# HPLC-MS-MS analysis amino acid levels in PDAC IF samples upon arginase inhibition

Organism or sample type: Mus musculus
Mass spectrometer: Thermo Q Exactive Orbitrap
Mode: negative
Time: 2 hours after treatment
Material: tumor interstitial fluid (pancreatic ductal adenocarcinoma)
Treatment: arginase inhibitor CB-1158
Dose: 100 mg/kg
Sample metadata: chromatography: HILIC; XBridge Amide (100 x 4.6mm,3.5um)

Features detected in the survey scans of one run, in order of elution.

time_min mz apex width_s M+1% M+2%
6.72 281.0544 2.6e5 7 - -
6.72 245.0069 2.5e5 6 - -
6.72 162.8392 2.5e5 6 - -
6.72 118.9696 2.3e5 28 - -
6.72 194.9557 2.0e5 9 - -
6.72 155.9113 1.8e5 6 - -
6.72 134.8654 1.7e5 7 - -
6.72 182.8346 1.6e5 6 - -
6.72 255.8221 1.4e5 6 - -
6.72 184.8317 1.3e5 6 - -
6.72 213.0172 1.3e5 6 - -
6.72 244.0228 1.3e5 7 - -
6.72 166.8607 1.3e5 6 - -
6.72 168.8578 1.2e5 6 - -
6.72 220.9712 1.2e5 9 - -
6.72 227.0118 1.1e5 6 - -
6.72 150.8869 1.1e5 6 - -
6.72 283.0516 1.1e5 6 - -
6.72 257.8192 1.0e5 6 - -
6.72 176.9812 9.8e4 9 - -
6.72 247.0039 7.4e4 6 - -
6.72 226.9587 6.9e4 10 - -
6.72 214.9968 6.4e4 7 - -
6.72 285.1820 6.4e4 5 - -
6.72 226.8774 5.5e4 9 - -
6.72 186.8290 5.4e4 5 - -
6.72 245.0776 4.1e4 7 - -
6.72 178.9784 3.7e4 14 - -
6.72 105.0016 2.7e4 7 - -
6.72 109.0408 2.1e4 7 - -
6.74 128.8923 8.0e5 11 - -
6.74 208.9348 7.4e5 9 - -
6.74 144.8698 6.9e5 13 - -
6.74 146.8668 5.0e5 13 - -
6.74 168.9143 4.4e5 11 - -
6.74 210.9317 3.2e5 8 - -
6.74 170.9114 2.4e5 14 - -
6.74 148.8639 1.6e5 13 - -
6.74 157.9084 1.4e5 6 - -
6.74 152.9367 1.4e5 13 - -
